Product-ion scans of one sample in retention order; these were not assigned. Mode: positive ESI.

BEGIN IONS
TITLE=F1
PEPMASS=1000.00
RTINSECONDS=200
61.011 12
62.019 6
62.990 7
63.998 100
72.937 7
79.021 35
84.081 7
98.984 7
113.964 10
146.060 11
END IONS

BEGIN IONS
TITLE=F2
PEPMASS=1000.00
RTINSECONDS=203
61.011 12
62.019 6
62.990 8
63.998 100
70.065 6
79.021 32
84.081 7
98.984 8
113.964 7
146.060 9
END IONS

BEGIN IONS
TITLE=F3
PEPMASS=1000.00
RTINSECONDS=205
61.011 13
62.019 6
62.990 6
63.998 100
70.065 6
79.021 40
84.081 6
98.984 6
107.049 5
146.060 5
END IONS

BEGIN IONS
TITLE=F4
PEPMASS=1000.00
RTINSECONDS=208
53.003 6
61.011 11
62.990 7
63.998 100
70.065 10
72.937 6
79.021 28
84.081 8
98.984 9
113.964 8
END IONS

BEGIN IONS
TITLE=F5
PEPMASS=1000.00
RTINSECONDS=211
61.011 11
62.019 6
62.990 7
63.998 100
70.065 9
79.021 30
84.081 6
98.984 8
113.964 5
126.031 6
END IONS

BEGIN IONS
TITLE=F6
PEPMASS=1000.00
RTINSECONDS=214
53.003 5
61.011 12
62.019 5
62.990 7
63.998 100
70.065 19
79.021 33
84.081 7
98.984 7
113.964 6
END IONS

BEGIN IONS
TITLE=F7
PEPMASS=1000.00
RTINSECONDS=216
53.003 6
61.011 11
62.990 8
63.998 100
70.065 24
72.081 7
79.021 30
84.081 8
98.984 9
113.964 7
END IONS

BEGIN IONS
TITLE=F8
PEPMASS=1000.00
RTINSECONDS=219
61.011 11
62.019 6
62.990 7
63.998 100
70.065 24
72.081 9
79.021 28
84.081 8
98.984 9
113.964 7
END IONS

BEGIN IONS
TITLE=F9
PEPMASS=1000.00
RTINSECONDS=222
61.011 11
62.019 6
62.990 8
63.998 100
70.065 23
72.081 12
79.021 29
84.081 8
98.984 10
113.964 7
END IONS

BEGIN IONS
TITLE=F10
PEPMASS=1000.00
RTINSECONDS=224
61.011 11
62.990 7
63.998 100
70.065 29
72.081 21
79.021 28
84.081 9
98.060 11
98.984 10
113.964 7
END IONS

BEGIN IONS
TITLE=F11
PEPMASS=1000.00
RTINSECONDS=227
61.011 12
63.998 100
70.065 30
72.081 26
79.021 30
84.081 9
98.060 13
98.984 10
113.964 8
197.128 8
END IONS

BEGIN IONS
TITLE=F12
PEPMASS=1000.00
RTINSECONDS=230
61.011 11
63.998 100
70.065 45
72.081 38
79.021 33
84.081 9
98.060 17
98.984 9
124.112 8
197.129 10
END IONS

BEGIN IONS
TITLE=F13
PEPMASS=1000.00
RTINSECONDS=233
61.011 11
62.990 7
63.998 100
70.065 17
72.081 13
79.021 30
84.081 8
98.060 6
98.984 9
113.964 8
END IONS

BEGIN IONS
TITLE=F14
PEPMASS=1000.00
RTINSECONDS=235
60.045 16
61.011 16
62.019 6
62.990 5
63.998 100
70.065 21
72.081 15
79.021 69
98.060 6
197.128 5
END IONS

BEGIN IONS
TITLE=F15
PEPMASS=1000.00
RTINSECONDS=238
61.011 12
62.990 8
63.998 100
70.065 13
72.081 7
79.021 29
84.081 9
98.984 10
113.964 9
121.065 14
END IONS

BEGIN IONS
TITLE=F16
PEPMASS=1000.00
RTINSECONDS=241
61.011 11
62.990 7
63.998 100
70.065 9
72.937 7
79.021 29
84.081 10
98.984 11
113.964 10
121.065 22
END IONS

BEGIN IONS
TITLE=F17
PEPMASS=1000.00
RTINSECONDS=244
61.011 13
62.990 7
63.998 100
70.065 8
72.937 7
79.021 36
84.081 11
98.984 7
113.964 14
121.065 35
END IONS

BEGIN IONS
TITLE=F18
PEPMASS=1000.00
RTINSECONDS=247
61.011 12
62.990 7
63.998 100
70.065 6
79.021 33
84.081 8
93.070 7
98.984 9
113.964 9
121.065 40
END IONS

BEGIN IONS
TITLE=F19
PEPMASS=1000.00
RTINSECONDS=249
61.011 12
63.998 100
79.021 31
84.081 12
93.070 13
98.984 9
103.054 12
113.964 12
121.065 73
147.092 16
END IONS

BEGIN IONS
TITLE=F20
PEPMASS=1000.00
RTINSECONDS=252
61.011 11
63.998 98
70.065 12
79.021 30
91.054 13
93.070 18
103.054 17
113.964 11
121.065 100
147.092 22
END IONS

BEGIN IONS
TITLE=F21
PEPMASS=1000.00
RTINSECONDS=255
61.011 11
63.998 100
79.021 31
84.081 11
91.054 11
93.070 17
103.054 14
113.964 12
121.065 92
147.092 16
END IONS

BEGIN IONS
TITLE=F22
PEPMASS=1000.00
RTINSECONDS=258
61.011 11
63.998 100
79.021 29
84.081 10
91.054 8
93.070 12
98.984 10
103.054 10
113.964 11
121.065 61
END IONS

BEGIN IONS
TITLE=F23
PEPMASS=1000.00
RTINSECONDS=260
61.011 13
62.019 6
62.990 7
63.998 100
72.937 7
79.021 38
84.081 8
98.984 7
113.964 15
121.065 37
END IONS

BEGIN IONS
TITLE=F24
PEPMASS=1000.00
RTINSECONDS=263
61.011 11
62.019 6
62.990 8
63.998 100
72.937 7
79.021 29
84.081 8
98.984 11
113.964 11
121.065 13
END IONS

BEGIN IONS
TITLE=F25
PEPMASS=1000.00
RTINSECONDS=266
53.003 5
61.011 12
62.019 6
62.990 7
63.998 100
72.937 6
79.021 31
84.081 7
98.984 8
113.964 10
END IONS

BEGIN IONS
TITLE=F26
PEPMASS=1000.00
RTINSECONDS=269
61.011 11
62.990 7
63.998 100
70.065 6
72.937 7
79.021 31
84.081 10
98.984 10
113.964 12
121.065 7
END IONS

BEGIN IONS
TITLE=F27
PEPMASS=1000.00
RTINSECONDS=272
53.003 6
61.011 12
62.019 5
62.990 8
63.998 100
72.937 6
79.021 31
84.081 10
98.984 10
113.964 11
END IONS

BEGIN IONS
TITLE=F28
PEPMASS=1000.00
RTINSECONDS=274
53.003 6
61.011 11
62.019 6
62.990 7
63.998 100
72.937 6
79.021 31
84.081 11
98.984 11
113.964 10
END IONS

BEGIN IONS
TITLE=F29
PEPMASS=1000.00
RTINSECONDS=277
61.011 11
63.998 100
79.022 34
84.081 16
85.065 9
86.097 14
98.985 9
112.076 16
113.964 10
197.166 14
END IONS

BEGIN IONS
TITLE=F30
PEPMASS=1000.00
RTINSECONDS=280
61.011 10
63.998 100
79.022 29
84.081 22
85.065 21
86.097 22
98.985 9
112.076 34
124.076 9
197.166 31
END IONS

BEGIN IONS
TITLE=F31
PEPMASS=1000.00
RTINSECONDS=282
61.011 11
63.998 100
79.022 29
84.081 28
85.065 28
86.097 30
112.076 44
180.139 12
197.166 45
225.161 14
END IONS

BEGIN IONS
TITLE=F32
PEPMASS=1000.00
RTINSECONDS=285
61.011 11
63.999 100
79.022 31
84.081 25
85.066 22
86.097 24
98.985 9
112.077 35
197.166 35
225.161 8
END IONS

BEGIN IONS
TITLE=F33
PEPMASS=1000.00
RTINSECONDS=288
61.011 10
63.998 100
79.022 27
84.081 19
85.065 13
86.097 15
98.985 11
112.077 21
113.965 9
197.166 19
END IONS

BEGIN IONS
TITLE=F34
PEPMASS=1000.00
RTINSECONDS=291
61.011 12
63.998 100
70.066 14
79.022 33
84.081 18
85.065 13
86.097 26
98.985 10
112.077 21
197.166 18
END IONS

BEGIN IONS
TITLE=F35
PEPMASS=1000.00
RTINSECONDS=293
61.011 11
62.019 6
62.991 7
63.998 100
70.066 6
72.938 7
79.022 30
84.081 11
98.985 10
113.964 11
END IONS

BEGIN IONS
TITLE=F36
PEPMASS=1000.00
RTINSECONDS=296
61.011 13
62.019 6
62.991 7
63.998 100
70.066 5
72.938 7
79.022 32
84.081 11
98.985 10
113.964 13
END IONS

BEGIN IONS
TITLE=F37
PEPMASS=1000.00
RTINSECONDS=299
61.011 11
62.019 6
62.990 7
63.998 100
70.065 6
72.937 5
79.021 34
84.081 10
98.984 7
113.964 9
END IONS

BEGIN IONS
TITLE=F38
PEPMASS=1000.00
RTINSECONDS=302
61.011 11
62.990 7
63.998 100
70.065 15
72.937 7
79.021 31
84.081 11
86.096 6
98.984 10
113.964 11
END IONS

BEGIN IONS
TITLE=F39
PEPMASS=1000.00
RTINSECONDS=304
61.011 12
63.998 100
70.065 42
79.021 31
84.081 14
86.096 16
98.984 10
113.964 10
169.076 10
211.144 12
END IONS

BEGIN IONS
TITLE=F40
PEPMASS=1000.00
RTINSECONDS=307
61.011 12
63.998 100
70.065 55
79.021 34
84.081 12
86.096 22
98.984 8
114.091 8
169.076 21
211.144 18
END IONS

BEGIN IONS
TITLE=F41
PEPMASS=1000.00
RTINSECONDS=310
61.011 13
63.998 100
70.065 59
79.021 35
84.081 12
86.096 27
98.984 8
114.091 9
169.076 23
211.144 18
END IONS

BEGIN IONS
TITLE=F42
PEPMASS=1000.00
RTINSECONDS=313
61.011 12
63.998 100
70.065 46
79.021 33
84.081 13
86.096 34
98.984 9
113.964 9
169.076 16
211.144 14
END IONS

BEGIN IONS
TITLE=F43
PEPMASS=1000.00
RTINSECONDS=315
61.011 11
63.998 100
70.065 44
79.021 32
84.081 11
86.096 48
98.060 14
98.984 7
113.963 7
211.144 16
END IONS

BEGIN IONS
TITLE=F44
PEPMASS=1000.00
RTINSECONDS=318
61.011 11
62.990 7
63.998 100
70.065 31
79.021 33
84.081 6
86.096 34
98.060 11
98.984 6
211.144 9
END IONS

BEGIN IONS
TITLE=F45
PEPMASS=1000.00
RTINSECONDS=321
61.011 14
62.019 6
62.990 5
63.998 100
70.065 39
79.021 44
84.081 6
86.096 25
98.060 6
211.144 13
END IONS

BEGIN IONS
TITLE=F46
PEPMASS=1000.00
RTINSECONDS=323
61.011 12
62.019 6
62.990 7
63.998 100
70.065 62
79.021 34
84.081 6
86.096 18
114.091 9
211.144 22
END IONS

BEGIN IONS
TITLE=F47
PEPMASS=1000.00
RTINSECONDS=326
61.011 12
62.019 7
62.990 7
63.998 100
70.065 52
79.021 41
84.081 6
86.096 10
114.091 8
211.144 22
END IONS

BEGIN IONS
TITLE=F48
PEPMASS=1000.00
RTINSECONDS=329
61.011 13
62.019 6
62.990 7
63.998 100
70.065 43
79.021 37
84.081 5
86.096 6
114.091 6
211.144 14
END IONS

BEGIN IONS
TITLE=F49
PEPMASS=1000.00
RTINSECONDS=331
61.011 12
62.019 6
62.990 7
63.998 100
65.994 4
70.065 24
79.021 37
84.081 4
86.096 4
211.144 6
END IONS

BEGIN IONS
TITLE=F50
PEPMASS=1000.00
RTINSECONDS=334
61.011 12
62.019 6
62.990 7
63.998 100
65.994 5
70.065 15
79.021 38
86.096 4
END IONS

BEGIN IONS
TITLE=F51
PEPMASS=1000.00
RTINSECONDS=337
61.011 13
62.019 6
62.990 7
63.998 100
65.994 4
70.065 18
79.021 40
86.096 10
183.092 4
211.144 4
END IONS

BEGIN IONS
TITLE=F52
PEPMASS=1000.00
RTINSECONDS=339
61.011 14
62.019 6
62.990 7
63.998 100
70.065 31
79.021 43
86.096 19
98.060 10
183.092 6
211.144 12
END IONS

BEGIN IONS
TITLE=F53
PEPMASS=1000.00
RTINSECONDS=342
61.011 12
62.019 5
62.990 7
63.998 100
70.065 25
79.021 38
86.096 17
98.060 9
211.144 8
END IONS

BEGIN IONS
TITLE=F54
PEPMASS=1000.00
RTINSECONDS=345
61.011 12
62.019 6
62.990 7
63.998 100
65.994 4
70.065 18
79.021 36
86.097 13
98.060 7
211.144 5
END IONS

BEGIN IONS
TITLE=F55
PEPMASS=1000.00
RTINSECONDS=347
61.011 13
62.019 6
62.990 7
63.998 100
70.065 32
79.021 42
86.096 21
98.060 12
114.091 5
211.144 12
END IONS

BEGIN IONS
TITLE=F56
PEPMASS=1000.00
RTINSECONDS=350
61.011 13
62.019 6
62.990 7
63.998 100
65.994 4
70.065 8
79.021 41
86.096 5
END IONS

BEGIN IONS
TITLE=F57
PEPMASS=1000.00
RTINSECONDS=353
61.011 12
62.019 6
62.990 7
63.998 100
65.994 5
70.065 10
79.021 37
86.096 5
END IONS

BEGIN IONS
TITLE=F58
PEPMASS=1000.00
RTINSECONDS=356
61.011 13
62.019 6
62.990 7
63.998 100
65.994 4
70.065 17
79.021 38
86.096 6
120.081 4
END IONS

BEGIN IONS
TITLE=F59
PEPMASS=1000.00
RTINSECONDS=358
61.011 12
62.019 5
62.990 7
63.998 100
70.065 20
79.021 33
86.096 5
120.081 7
END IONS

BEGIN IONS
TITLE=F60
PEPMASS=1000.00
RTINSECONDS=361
61.011 13
62.019 6
62.990 7
63.998 100
65.994 5
70.065 18
79.021 39
86.096 7
120.081 5
END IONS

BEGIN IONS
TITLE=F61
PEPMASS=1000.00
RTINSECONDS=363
61.011 13
62.019 6
62.990 7
63.998 100
65.994 5
70.065 18
79.021 38
84.081 4
86.096 9
120.081 5
END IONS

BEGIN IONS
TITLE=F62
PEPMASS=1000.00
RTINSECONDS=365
61.011 13
62.019 6
62.990 7
63.998 100
65.994 4
70.065 12
79.021 39
86.096 10
END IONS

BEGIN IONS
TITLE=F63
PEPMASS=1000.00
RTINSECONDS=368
61.011 13
62.019 6
62.990 7
63.998 100
65.994 4
70.065 5
79.021 37
86.096 8
END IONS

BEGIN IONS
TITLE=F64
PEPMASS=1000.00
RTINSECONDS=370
61.011 13
62.019 6
62.990 8
63.998 100
65.994 5
70.065 11
79.021 38
86.096 12
END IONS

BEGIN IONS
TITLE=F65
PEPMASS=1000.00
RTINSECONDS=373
61.011 12
62.019 6
62.990 8
63.998 100
65.994 5
70.065 5
79.021 39
86.096 6
130.065 6
END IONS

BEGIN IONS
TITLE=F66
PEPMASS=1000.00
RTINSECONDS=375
61.011 12
62.019 6
62.990 7
63.998 100
65.994 5
70.065 18
79.021 40
82.065 7
86.096 18
130.065 9
END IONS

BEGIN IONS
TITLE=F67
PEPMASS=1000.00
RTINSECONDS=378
61.011 12
62.019 5
62.990 8
63.998 100
65.994 4
70.065 5
79.021 35
86.096 4
130.065 11
END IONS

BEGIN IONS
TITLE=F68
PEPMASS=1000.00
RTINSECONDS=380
61.011 15
62.019 6
62.990 6
63.998 100
65.994 4
70.065 4
79.021 45
130.065 10
END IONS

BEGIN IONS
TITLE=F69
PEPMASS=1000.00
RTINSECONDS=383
61.011 13
62.019 6
62.990 7
63.998 100
65.994 5
70.065 6
79.021 39
130.065 7
END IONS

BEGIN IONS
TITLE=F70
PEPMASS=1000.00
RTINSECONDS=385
61.011 13
62.019 6
62.990 8
63.998 100
65.994 4
70.065 7
79.021 37
86.096 5
130.065 5
END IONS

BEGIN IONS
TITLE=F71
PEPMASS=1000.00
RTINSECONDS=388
61.011 14
62.019 6
62.990 7
63.998 100
65.994 5
70.065 4
79.021 40
END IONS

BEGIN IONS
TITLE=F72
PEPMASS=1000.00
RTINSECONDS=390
61.011 13
62.019 6
62.990 7
63.998 100
65.994 5
70.065 5
79.021 36
END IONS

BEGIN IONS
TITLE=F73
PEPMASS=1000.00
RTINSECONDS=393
61.011 12
62.019 6
62.990 7
63.998 100
70.065 4
79.021 35
113.964 4
END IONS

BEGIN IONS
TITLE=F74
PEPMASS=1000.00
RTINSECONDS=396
61.011 12
62.019 6
62.990 8
63.998 100
65.994 5
70.065 10
79.021 33
84.081 5
86.096 6
113.964 4
END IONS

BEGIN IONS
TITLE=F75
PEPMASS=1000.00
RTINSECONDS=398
61.011 13
62.019 6
62.990 7
63.998 100
65.994 5
70.065 7
79.021 38
113.964 5
END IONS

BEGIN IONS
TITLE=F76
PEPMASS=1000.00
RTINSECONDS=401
61.011 12
62.019 5
62.990 7
63.998 100
65.994 4
70.065 8
79.021 36
END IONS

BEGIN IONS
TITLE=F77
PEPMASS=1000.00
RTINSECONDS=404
61.011 13
62.019 6
62.990 7
63.998 100
65.994 5
70.065 7
79.021 36
84.081 5
98.984 5
113.964 5
END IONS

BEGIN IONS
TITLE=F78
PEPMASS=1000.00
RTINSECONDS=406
61.011 12
62.019 6
62.990 7
63.998 100
65.994 5
70.065 7
79.021 36
84.081 4
98.984 5
113.964 5
END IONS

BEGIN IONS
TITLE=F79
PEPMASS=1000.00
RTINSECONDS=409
61.011 13
62.019 6
62.990 8
63.998 100
65.994 5
70.065 7
79.021 37
84.081 4
98.984 5
113.964 6
END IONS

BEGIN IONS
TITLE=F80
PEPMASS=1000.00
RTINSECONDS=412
61.011 12
62.019 6
62.990 8
63.998 100
65.994 4
70.065 10
79.021 32
84.081 6
98.984 6
113.964 7
END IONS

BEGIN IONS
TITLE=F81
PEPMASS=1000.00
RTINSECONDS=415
61.011 14
62.019 7
62.990 7
63.998 100
65.994 5
70.065 6
79.021 41
84.081 7
87.004 5
113.964 11
END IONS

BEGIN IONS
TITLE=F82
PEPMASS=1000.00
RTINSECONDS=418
61.011 12
62.019 6
62.990 8
63.998 100
65.994 4
70.065 7
79.021 31
84.081 6
98.984 7
113.964 8
END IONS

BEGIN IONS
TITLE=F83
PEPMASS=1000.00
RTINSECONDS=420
61.011 12
62.019 6
62.990 8
63.998 100
65.994 4
70.065 7
79.021 32
84.081 7
98.984 8
113.964 10
END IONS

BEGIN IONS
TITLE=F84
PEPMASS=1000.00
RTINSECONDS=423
61.011 13
62.019 6
62.990 7
63.998 100
65.994 4
70.065 6
79.021 35
84.081 7
98.984 6
113.964 9
END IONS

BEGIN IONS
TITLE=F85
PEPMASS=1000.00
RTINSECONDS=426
61.011 12
62.019 6
62.990 7
63.998 100
70.065 7
79.021 33
84.081 7
86.096 4
98.984 5
113.964 7
END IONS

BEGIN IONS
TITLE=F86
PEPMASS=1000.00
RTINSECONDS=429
61.011 11
62.019 6
62.990 7
63.998 100
70.065 8
79.021 31
84.081 9
86.096 5
98.984 9
113.964 11
END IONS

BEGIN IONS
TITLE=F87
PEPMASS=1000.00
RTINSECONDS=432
61.011 13
62.019 7
62.990 7
63.998 100
70.065 6
72.937 6
79.021 41
84.081 8
87.004 6
113.964 15
END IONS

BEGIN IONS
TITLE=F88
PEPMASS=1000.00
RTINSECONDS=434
61.011 12
62.019 6
62.990 7
63.998 100
70.065 7
79.021 31
84.081 7
98.984 7
113.964 10
130.065 5
END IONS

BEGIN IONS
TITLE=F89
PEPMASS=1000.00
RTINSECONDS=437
61.011 12
62.019 6
62.990 7
63.998 100
70.065 7
79.021 31
84.081 9
98.984 7
113.964 12
130.065 8
END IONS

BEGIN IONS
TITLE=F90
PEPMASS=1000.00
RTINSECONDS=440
61.011 12
62.019 6
62.990 7
63.998 100
70.065 7
79.021 34
84.081 9
98.984 8
113.964 12
130.065 8
END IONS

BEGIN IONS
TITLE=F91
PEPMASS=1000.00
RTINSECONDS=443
61.011 12
62.019 5
62.990 7
63.998 100
70.065 7
79.021 33
84.081 9
98.984 8
113.964 12
130.065 8
END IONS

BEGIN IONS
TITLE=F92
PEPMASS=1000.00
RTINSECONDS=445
61.011 11
62.019 6
62.990 7
63.998 100
70.065 8
79.021 30
84.081 10
98.984 9
113.964 12
130.065 6
END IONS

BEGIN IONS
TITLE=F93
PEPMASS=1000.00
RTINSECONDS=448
61.011 12
62.990 7
63.998 100
70.065 7
72.937 7
79.021 31
84.081 10
87.004 7
98.984 10
113.964 14
END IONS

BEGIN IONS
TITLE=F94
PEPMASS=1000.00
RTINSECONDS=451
61.011 12
62.019 6
62.990 7
63.998 100
70.065 7
79.021 34
84.081 10
87.004 6
98.984 9
113.964 13
END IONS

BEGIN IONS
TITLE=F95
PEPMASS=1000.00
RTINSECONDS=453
61.011 12
62.990 7
63.998 100
70.065 7
79.021 33
84.081 9
98.984 9
113.964 14
305.081 7
323.091 7
END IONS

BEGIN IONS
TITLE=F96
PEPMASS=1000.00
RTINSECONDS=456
61.011 11
62.990 7
63.998 100
70.065 8
79.021 29
84.081 12
98.984 10
113.964 13
305.081 15
323.091 15
END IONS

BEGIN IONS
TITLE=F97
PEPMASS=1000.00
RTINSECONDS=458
61.011 11
62.990 7
63.998 100
79.021 33
84.081 11
87.004 7
98.984 9
113.964 13
305.081 19
323.091 19
END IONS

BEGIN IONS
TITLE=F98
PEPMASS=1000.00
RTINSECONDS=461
61.011 11
62.990 7
63.998 100
70.065 8
79.021 29
84.081 13
98.984 12
113.964 14
305.081 34
323.091 37
END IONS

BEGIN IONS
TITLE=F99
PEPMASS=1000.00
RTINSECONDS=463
61.011 11
62.990 8
63.998 100
70.065 8
79.021 28
84.081 13
98.984 12
113.964 13
305.081 34
323.091 36
END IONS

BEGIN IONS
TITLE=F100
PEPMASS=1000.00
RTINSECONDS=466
61.011 12
63.998 100
77.999 7
79.021 36
84.081 16
87.004 11
98.984 9
113.964 19
305.081 26
323.092 25
END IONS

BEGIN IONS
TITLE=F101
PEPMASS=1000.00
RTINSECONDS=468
61.011 12
63.998 100
70.065 15
79.021 30
84.081 14
86.096 10
98.984 12
113.964 16
305.081 17
323.091 16
END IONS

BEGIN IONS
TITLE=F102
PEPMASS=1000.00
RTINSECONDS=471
61.011 11
63.998 100
70.065 12
79.021 31
84.081 15
87.004 11
98.984 12
105.070 11
113.964 19
323.091 9
END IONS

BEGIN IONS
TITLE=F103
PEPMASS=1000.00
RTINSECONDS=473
61.011 12
62.991 7
63.998 100
70.066 9
79.022 32
84.081 13
87.005 8
98.985 9
105.071 12
113.964 16
END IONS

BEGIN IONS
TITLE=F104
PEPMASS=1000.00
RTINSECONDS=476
61.011 11
62.991 7
63.998 100
70.066 7
79.022 34
84.081 10
87.005 6
98.985 8
105.071 16
113.964 13
END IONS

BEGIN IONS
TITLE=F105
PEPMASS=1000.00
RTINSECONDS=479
61.011 11
63.998 100
70.066 9
72.938 7
79.022 31
84.081 13
87.005 8
98.985 11
105.071 29
113.965 19
END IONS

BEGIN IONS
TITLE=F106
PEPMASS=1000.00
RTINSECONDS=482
61.011 11
63.998 100
70.066 10
72.938 9
79.022 32
84.081 17
87.005 12
98.985 13
105.071 41
113.965 23
END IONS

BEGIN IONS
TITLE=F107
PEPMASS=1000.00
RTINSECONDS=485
61.011 11
63.998 100
70.066 10
72.938 8
79.022 31
84.081 16
87.005 10
98.985 13
105.071 41
113.965 24
END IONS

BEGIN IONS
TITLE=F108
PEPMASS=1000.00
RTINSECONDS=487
61.011 11
63.998 100
70.066 10
79.022 32
84.081 16
86.097 12
87.005 10
98.985 14
105.071 34
113.965 23
END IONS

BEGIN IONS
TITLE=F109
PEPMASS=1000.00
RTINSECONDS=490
61.011 12
63.998 100
70.066 11
79.022 30
84.081 17
86.097 20
87.005 11
98.985 16
105.071 25
113.965 23
END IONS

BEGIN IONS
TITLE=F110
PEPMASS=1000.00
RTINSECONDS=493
61.011 12
63.998 100
72.938 9
79.022 36
84.081 18
86.097 32
87.005 11
98.985 11
105.071 10
113.965 23
END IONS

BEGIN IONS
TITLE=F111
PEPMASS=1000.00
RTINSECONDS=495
61.011 12
63.998 100
70.066 10
79.022 29
84.081 17
86.097 49
87.005 9
98.985 15
105.071 10
113.965 20
END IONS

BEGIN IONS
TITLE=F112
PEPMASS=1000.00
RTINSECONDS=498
61.011 11
63.999 100
70.066 9
72.938 9
79.022 31
84.081 16
86.097 65
87.005 11
98.985 12
113.965 21
END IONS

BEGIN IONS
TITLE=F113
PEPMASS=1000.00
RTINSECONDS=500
61.011 11
63.998 100
70.066 10
72.938 9
79.022 27
84.081 20
86.097 89
87.005 11
98.985 18
113.964 25
END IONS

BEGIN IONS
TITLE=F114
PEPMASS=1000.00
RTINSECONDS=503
61.011 10
63.998 96
70.066 10
72.938 10
79.022 29
84.081 19
86.097 100
87.005 12
98.985 15
113.965 25
END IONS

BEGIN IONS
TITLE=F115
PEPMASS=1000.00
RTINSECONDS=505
61.011 11
63.998 98
70.065 10
72.937 11
79.021 28
84.081 19
86.097 100
87.004 12
98.984 15
113.964 26
END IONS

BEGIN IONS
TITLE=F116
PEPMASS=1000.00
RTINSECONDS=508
61.011 11
63.998 100
70.065 10
72.937 11
79.021 26
84.081 22
86.096 86
87.004 13
98.984 17
113.964 27
END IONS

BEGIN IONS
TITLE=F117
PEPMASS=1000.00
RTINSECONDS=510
61.011 11
63.998 100
70.065 10
72.937 11
79.021 31
84.081 20
86.096 53
87.004 12
98.984 16
113.964 27
END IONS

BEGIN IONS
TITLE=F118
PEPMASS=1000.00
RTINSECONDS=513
61.011 11
63.998 100
70.065 11
72.937 11
79.021 29
84.081 22
86.096 39
87.004 14
98.984 18
113.964 26
END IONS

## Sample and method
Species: Actinokineospora sp. EG49
Instrument: Q Exactive
Method: Q Exactive
Strain: EG49
Data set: Actinokineospora EG49 elicitation
Accession: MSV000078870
